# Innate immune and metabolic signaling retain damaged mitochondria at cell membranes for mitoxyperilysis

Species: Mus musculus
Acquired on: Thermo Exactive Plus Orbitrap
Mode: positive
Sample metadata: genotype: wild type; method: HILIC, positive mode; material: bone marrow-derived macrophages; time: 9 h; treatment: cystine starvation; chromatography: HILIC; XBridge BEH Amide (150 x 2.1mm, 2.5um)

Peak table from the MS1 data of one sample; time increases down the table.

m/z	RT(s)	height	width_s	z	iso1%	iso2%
208.1901	5	2.1e6	31	-	-	-
297.2774	7	3.1e6	9	1	20	-
149.0818	7	2.6e6	9	-	-	-
167.0923	7	2.4e6	9	-	-	-
140.0815	7	2.2e6	9	1	6	-
67.0291	7	1.7e6	9	-	-	-
76.0391	7	1.6e6	9	-	-	-
112.0503	7	1.6e6	9	-	-	-
139.0737	7	1.5e6	9	-	-	-
312.2883	7	1.4e6	9	1	25	-
179.0922	7	1.1e6	9	-	-	-
137.0945	7	9.8e5	9	-	-	-
115.0499	7	9.7e5	9	-	-	-
107.0601	7	8.9e5	9	-	-	-
136.0866	7	8.2e5	9	-	-	-
269.2463	7	8.2e5	9	-	-	-
138.0659	7	7.6e5	9	-	-	-
99.0788	7	7.0e5	9	-	-	-
119.0813	7	6.3e5	9	-	-	-
103.0863	7	6.3e5	9	-	-	-
161.0818	7	6.2e5	9	-	-	-
113.0706	7	5.8e5	9	-	-	-
86.0836	7	5.4e5	9	-	-	-
126.1022	7	5.0e5	9	-	-	-
243.1694	7	4.5e5	9	-	-	-
165.0767	7	4.5e5	9	-	-	-
150.1022	7	4.3e5	9	-	-	-
83.0493	7	4.2e5	9	-	-	-
126.0659	7	4.2e5	9	-	-	-
176.1052	7	4.1e5	12	-	-	-
117.0656	7	4.0e5	9	-	-	-
156.0764	7	3.7e5	9	-	-	-
111.0662	7	3.1e5	9	-	-	-
295.2618	7	2.9e5	9	-	-	-
75.0550	7	2.9e5	12	-	-	-
137.0819	7	2.8e5	12	-	-	-
125.0706	7	2.7e5	9	-	-	-
135.0788	7	2.7e5	12	-	-	-
299.2931	7	2.7e5	9	-	-	-
120.0554	7	2.7e5	9	-	-	-
238.1541	7	2.6e5	9	-	-	-
121.0632	7	2.5e5	9	-	-	-
95.0238	7	2.5e5	9	-	-	-
165.1130	7	2.3e5	9	-	-	-
74.1130	10	7.9e5	12	-	-	-
74.0792	10	4.2e5	9	-	-	-
238.2269	12	4.1e5	40	-	-	-
199.0006	12	4.0e5	9	-	-	-
157.9743	12	2.4e5	14	-	-	-
185.1588	12	2.4e5	12	-	-	-
74.0797	14	6.9e5	30	-	-	-
143.1540	14	4.6e5	61	-	-	-
75.1025	14	3.9e5	51	-	-	-
74.1135	17	3.6e5	7	-	-	-
74.1131	19	6.6e5	35	-	-	-
124.0761	21	4.5e5	9	-	-	-
74.0794	24	5.9e5	19	-	-	-
74.1128	24	4.1e5	9	-	-	-
151.0975	24	2.6e5	32	-	-	-
86.0836	26	4.6e5	14	-	-	-
103.0864	26	3.3e5	97	-	-	-
112.0867	26	2.3e5	14	-	-	-
125.0819	28	9.1e5	14	-	-	-
124.0504	28	5.8e5	14	-	-	-
119.0813	28	5.5e5	14	-	-	-
74.1029	28	2.9e5	40	-	-	-
86.0428	31	8.7e5	14	-	-	-
74.1135	35	4.6e5	9	-	-	-
124.1231	38	4.5e5	19	-	-	-
74.1031	42	3.1e5	12	-	-	-
74.0894	42	2.4e5	39	-	-	-
238.2269	45	3.2e5	37	-	-	-
140.1180	45	2.6e5	141	-	-	-
101.0344	47	2.1e6	46	1	4	-
68.0495	47	8.6e5	30	-	-	-
124.0503	49	7.9e5	11	-	-	-
74.1134	49	3.7e5	12	-	-	-
124.1236	52	3.6e5	21	-	-	-
75.0551	54	2.3e5	168	-	-	-
74.0793	56	4.0e5	32	-	-	-
273.2690	58	3.4e5	44	-	-	-
126.0933	61	4.9e5	51	-	-	-
124.1228	61	4.3e5	25	-	-	-
74.1132	63	4.7e5	9	-	-	-
144.1381	65	1.4e6	138	-	-	-
124.1116	65	6.0e5	25	-	-	-
71.0603	65	2.2e5	92	-	-	-
82.0481	68	1.4e6	44	-	-	-
150.0853	68	4.9e5	71	-	-	-
231.1736	68	2.5e5	85	-	-	-
124.0764	70	1.2e6	44	-	-	-
298.2810	75	1.2e6	217	-	-	-
138.1023	75	6.2e5	101	-	-	-
180.0957	75	2.8e5	101	-	-	-
271.2048	77	2.6e5	171	-	-	-
126.0933	79	4.8e5	16	-	-	-
238.2269	79	2.9e5	14	-	-	-
74.1031	79	2.2e5	34	-	-	-
150.1023	82	8.8e5	212	1	12	-
282.1802	82	3.3e5	111	-	-	-
